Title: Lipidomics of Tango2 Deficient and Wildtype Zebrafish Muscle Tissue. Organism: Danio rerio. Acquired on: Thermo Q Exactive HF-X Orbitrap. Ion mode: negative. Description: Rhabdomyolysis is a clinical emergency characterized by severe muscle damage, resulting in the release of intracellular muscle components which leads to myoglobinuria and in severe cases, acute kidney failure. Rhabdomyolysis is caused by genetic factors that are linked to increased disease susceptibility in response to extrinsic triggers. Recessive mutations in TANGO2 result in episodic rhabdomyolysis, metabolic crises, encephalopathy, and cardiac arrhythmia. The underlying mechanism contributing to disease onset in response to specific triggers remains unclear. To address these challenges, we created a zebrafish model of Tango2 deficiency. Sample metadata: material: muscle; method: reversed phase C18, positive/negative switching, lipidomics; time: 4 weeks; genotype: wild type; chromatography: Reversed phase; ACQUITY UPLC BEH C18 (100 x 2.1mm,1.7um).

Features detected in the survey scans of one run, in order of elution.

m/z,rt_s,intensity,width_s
293.1398,108,2.5e5,11
481.2033,109,2.3e6,13
383.2815,109,1.7e6,30
560.3008,109,6.9e5,19
453.3233,109,3.8e5,42
523.3654,109,3.1e5,41
628.0442,109,2.5e5,19
381.0152,109,2.2e5,9
347.2595,111,3.9e5,45
597.4031,111,3.3e5,44
218.9143,112,8.5e5,14
823.0770,112,3.3e5,37
472.2478,112,3.1e5,10
479.3395,112,2.2e5,17
299.2235,114,1.0e6,19
408.2223,114,4.1e5,16
357.2651,114,4.1e5,23
525.3810,114,3.3e5,53
862.5289,114,2.6e5,19
341.2697,114,2.3e5,24
478.2011,115,3.2e6,24
384.2225,117,1.3e6,13
467.3387,117,5.3e5,42
423.3124,117,4.3e5,29
543.2611,117,3.4e5,16
643.2920,118,5.5e5,11
271.2281,118,4.3e5,24
317.2124,118,3.1e5,14
381.2320,118,3.0e5,16
301.6889,118,2.9e5,7
397.2965,119,5.5e5,31
233.1549,119,2.3e5,13
366.2734,119,2.3e5,19
586.3170,121,2.3e6,17
526.2953,121,2.0e6,17
487.2632,121,1.1e6,10
481.3547,121,3.6e5,57
517.2724,121,2.7e5,10
863.6286,121,2.5e5,14
429.3229,121,2.2e5,31
309.1749,122,3.4e6,23
411.3126,122,6.7e5,34
279.1639,122,6.4e5,23
298.2470,122,5.7e5,24
301.2174,122,4.9e5,19
371.2807,122,4.4e5,27
356.2892,122,2.7e5,30
1566.9695,122,2.5e5,17
846.0825,122,2.2e5,10
277.2177,124,7.4e5,19
337.2755,124,7.3e5,26
479.2575,124,6.1e5,14
1765.9569,124,4.3e5,91
888.0662,124,3.6e5,51
391.0002,124,3.5e5,74
223.0284,124,3.5e5,56
599.4185,124,3.1e5,46
842.5051,124,2.8e5,9
440.9968,124,2.7e5,11
613.4343,124,2.6e5,14
460.1552,124,2.4e5,43
555.2743,125,6.6e5,23
862.6378,125,5.1e5,11
437.3280,125,3.4e5,48
360.2218,125,3.1e5,14
227.0480,125,3.0e5,23
555.3916,125,3.0e5,47
365.3063,125,2.2e5,13
297.2442,127,2.8e6,23
498.2640,127,2.0e6,16
421.2277,127,1.6e6,10
353.2707,127,1.5e6,30
619.2907,127,1.1e6,16
355.2865,127,1.1e6,30
433.2158,127,1.0e6,10
434.2377,127,6.7e5,13
455.3388,127,3.9e5,36
413.3280,127,3.9e5,27
365.2705,128,7.8e5,30
469.3542,128,4.6e5,64
579.2303,128,4.5e5,21
409.3331,128,2.1e5,8
353.2012,131,2.1e6,17
474.2639,131,1.3e6,15
653.3042,131,3.2e5,14
527.3966,131,2.7e5,33
426.3312,131,2.2e5,10
569.4074,132,2.6e5,29
512.3005,132,2.5e5,20
297.2355,132,2.4e5,13
218.9209,134,1.1e6,23
863.5294,134,9.6e5,13
452.2794,134,3.6e5,17
796.0855,134,3.1e5,24
397.2276,135,1.4e6,17
369.3015,135,5.7e5,27
602.3042,135,2.7e5,11
218.9800,135,2.7e5,66
327.2338,137,2.0e6,18
441.2534,137,6.3e5,13
